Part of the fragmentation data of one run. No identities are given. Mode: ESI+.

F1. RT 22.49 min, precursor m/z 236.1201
{73.0070, 37}
{85.1100, 260}
{87.0431, 380}
{88.0710, 37}
{93.0830, 130}
{103.0360, 99}
{131.0300, 1000}
{132.0311, 114}
{144.1391, 473}
{159.0520, 104}
{162.0461, 290}
{183.9670, 72}
{218.2170, 172}
{227.8421, 50}

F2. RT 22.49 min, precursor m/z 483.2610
{146.9551, 431}
{337.2721, 574}
{338.3121, 56}
{359.2521, 1000}
{360.2220, 92}

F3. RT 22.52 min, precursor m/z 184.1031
{60.0001, 582}
{60.8910, 34}
{71.0280, 176}
{124.9991, 1000}
{165.9801, 104}

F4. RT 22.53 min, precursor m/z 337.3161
{105.1021, 212}
{107.1191, 238}
{109.1441, 491}
{119.1061, 250}
{123.1601, 382}
{133.0641, 429}
{135.1331, 360}
{147.1831, 462}
{149.1031, 294}
{161.1511, 499}
{163.1651, 376}
{175.1531, 476}
{245.2751, 559}
{263.2670, 1000}

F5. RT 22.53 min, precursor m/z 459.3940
{183.1611, 55}
{211.0941, 48}
{255.1961, 37}
{263.1731, 31}
{271.3170, 50}
{275.1821, 42}
{343.2731, 62}
{355.2810, 137}
{373.3331, 216}
{405.3331, 57}
{423.3491, 640}
{424.3460, 90}
{441.3381, 1000}
{442.3420, 136}

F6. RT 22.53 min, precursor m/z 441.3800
{187.1131, 44}
{211.2390, 61}
{255.1951, 38}
{271.1581, 71}
{272.3221, 35}
{301.2061, 63}
{343.2701, 82}
{355.3291, 129}
{356.1360, 48}
{405.4401, 37}
{423.3450, 1000}
{424.2570, 149}

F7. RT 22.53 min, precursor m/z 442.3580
{144.1171, 1000}
{145.1481, 73}
{162.1191, 111}
{200.0751, 272}
{218.1661, 43}
{355.2521, 575}
{356.2001, 154}
{383.2541, 48}
{398.3941, 451}
{399.3630, 159}
{423.3971, 231}
{424.3640, 116}

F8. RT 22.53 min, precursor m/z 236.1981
{75.0750, 628}
{85.0070, 94}
{92.9930, 82}
{101.0670, 71}
{102.9090, 115}
{129.1101, 46}
{131.0890, 1000}
{144.0621, 375}
{162.1840, 179}
{162.8461, 218}
{208.2380, 88}
{218.1661, 204}

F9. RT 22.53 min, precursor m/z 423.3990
{199.1921, 248}
{201.1960, 399}
{211.1510, 315}
{233.1130, 228}
{241.2001, 383}
{255.2401, 365}
{285.1870, 229}
{321.3030, 325}
{337.2711, 1000}
{367.3380, 439}
{368.3241, 259}
{381.2031, 275}
{405.2881, 737}
{406.3581, 358}

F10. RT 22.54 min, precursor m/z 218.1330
{136.0741, 87}
{138.0201, 78}
{144.0811, 160}
{147.0991, 107}
{162.0661, 147}
{172.1181, 1000}
{173.0890, 130}
{177.0600, 97}
{189.1350, 89}
{190.0841, 536}
{191.0261, 108}
{200.1581, 171}
{201.1041, 83}
{204.0971, 82}

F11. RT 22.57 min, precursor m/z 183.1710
{70.0881, 90}
{127.1411, 125}
{138.1021, 873}
{139.0980, 70}
{155.1260, 1000}
{156.1421, 80}

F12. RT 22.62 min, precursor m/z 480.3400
{144.1101, 1000}
{145.0921, 76}
{162.1371, 131}
{200.1021, 283}
{201.0261, 37}
{218.1101, 54}
{393.3020, 774}
{394.3110, 258}
{436.4001, 819}
{437.3751, 300}

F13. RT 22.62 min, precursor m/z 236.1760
{75.0450, 470}
{82.9960, 40}
{84.9860, 231}
{87.0161, 522}
{103.0661, 171}
{105.1210, 140}
{105.9420, 40}
{131.1201, 1000}
{144.1150, 725}
{149.1541, 79}
{160.1520, 63}
{162.1300, 86}
{188.0360, 124}
{218.1900, 206}

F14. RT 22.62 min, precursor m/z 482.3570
{144.1111, 884}
{145.0951, 244}
{162.1520, 73}
{200.1371, 190}
{201.1231, 119}
{323.1990, 64}
{327.1701, 65}
{393.2681, 121}
{394.2681, 675}
{395.2360, 119}
{436.5251, 76}
{437.3951, 1000}
{438.3141, 227}
{439.1451, 66}

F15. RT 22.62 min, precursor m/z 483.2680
{147.0011, 426}
{337.2751, 561}
{338.2101, 71}
{359.2041, 1000}
{360.1610, 120}

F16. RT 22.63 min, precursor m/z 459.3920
{183.0740, 52}
{211.1391, 100}
{271.2290, 71}
{275.2201, 47}
{287.1851, 37}
{301.3310, 43}
{355.2990, 152}
{356.1170, 37}
{373.3291, 271}
{405.4380, 44}
{423.3281, 694}
{424.3381, 84}
{441.3521, 1000}
{442.3771, 55}

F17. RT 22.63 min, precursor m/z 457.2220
{337.2661, 790}
{338.2681, 218}
{359.3021, 1000}
{360.2540, 247}
{439.1981, 72}

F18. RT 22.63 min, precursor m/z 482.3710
{144.0821, 597}
{145.0941, 339}
{146.0171, 156}
{162.1871, 92}
{200.1681, 177}
{201.1721, 187}
{202.0830, 126}
{394.2801, 223}
{395.3281, 793}
{396.4771, 92}
{437.3611, 128}
{438.3680, 1000}
{439.1940, 578}
{440.2291, 100}

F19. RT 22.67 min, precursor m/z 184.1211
{59.9631, 149}
{71.0661, 53}
{86.1221, 1000}
{87.0650, 43}
{124.9721, 320}
{166.0391, 50}

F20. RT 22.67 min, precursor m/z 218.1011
{136.0851, 73}
{138.0071, 101}
{144.1831, 176}
{147.0591, 133}
{148.0490, 83}
{162.1071, 196}
{164.0240, 86}
{172.0751, 1000}
{173.0561, 147}
{177.0240, 72}
{189.1231, 76}
{190.1401, 634}
{191.1501, 116}
{200.1271, 140}

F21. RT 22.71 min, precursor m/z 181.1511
{68.0261, 56}
{70.0580, 129}
{86.1161, 601}
{113.0391, 122}
{136.1641, 94}
{153.0791, 1000}
{154.0461, 109}

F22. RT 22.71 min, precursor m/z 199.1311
{67.9821, 54}
{86.0391, 1000}
{136.0971, 611}
{137.0851, 42}
{143.1091, 158}
{153.1571, 400}
{154.1070, 246}
{171.1081, 253}
{172.0370, 39}
{181.1761, 182}

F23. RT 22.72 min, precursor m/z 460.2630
{155.0181, 147}
{245.2761, 229}
{263.2610, 1000}
{264.1991, 101}
{277.2021, 45}
{289.1920, 47}
{306.3690, 261}
{307.2710, 60}
{337.2070, 47}
{417.1781, 764}
{418.1490, 59}
{441.3141, 92}
{442.1871, 136}
{443.1681, 34}

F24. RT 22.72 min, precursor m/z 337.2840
{105.1201, 377}
{109.0221, 620}
{119.0351, 307}
{121.1401, 456}
{133.1490, 531}
{135.1241, 466}
{147.1410, 428}
{149.0521, 495}
{161.0501, 463}
{175.1871, 805}
{177.2021, 461}
{245.1731, 870}
{263.2220, 1000}
{319.2540, 992}

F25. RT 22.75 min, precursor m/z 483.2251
{147.0221, 604}
{176.9390, 40}
{337.2491, 1000}
{338.3051, 220}
{359.2440, 662}
{360.2241, 117}
{439.2241, 532}
{440.1581, 95}

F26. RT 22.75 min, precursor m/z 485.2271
{147.0241, 444}
{177.9170, 78}
{337.2120, 128}
{338.2480, 748}
{339.1541, 169}
{360.2240, 1000}
{361.2650, 245}
{439.1980, 50}
{440.3551, 471}
{441.6800, 73}

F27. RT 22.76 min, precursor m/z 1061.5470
{483.2401, 425}
{484.1960, 66}
{534.3730, 45}
{542.2711, 1000}
{543.2731, 245}
{623.2451, 33}
{972.4420, 56}
{973.4861, 34}

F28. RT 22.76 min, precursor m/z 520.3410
{184.1451, 344}
{502.3000, 1000}
{503.3410, 172}

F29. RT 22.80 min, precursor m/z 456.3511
{144.1211, 1000}
{145.1411, 72}
{162.0851, 110}
{200.0671, 282}
{201.1101, 31}
{218.1430, 48}
{369.3330, 606}
{370.2861, 150}
{397.2691, 34}
{412.3721, 542}
{413.4081, 173}

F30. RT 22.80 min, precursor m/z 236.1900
{75.0460, 299}
{85.0130, 269}
{87.0871, 316}
{103.0710, 111}
{105.1131, 125}
{129.0311, 66}
{131.0951, 1000}
{144.1401, 532}
{159.0021, 119}
{162.0911, 151}
{163.0980, 55}
{190.1440, 56}
{218.1570, 154}
{219.0951, 50}

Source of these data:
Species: Trichophyton erinacei
MS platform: Orbitrap Fusion
Study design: Culture broth extracts of the dermatophyte Trichophyton erinacei type strain were profiled by LC-MS and molecular networking to detect beta-lactam antibiotics. A pure penicillin G standard was run for comparison.
Run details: extract: HP-20 resin, acetone eluate; material: culture broth extract; medium: Sabouraud dextrose broth; strain: IMI 101051
Dataset: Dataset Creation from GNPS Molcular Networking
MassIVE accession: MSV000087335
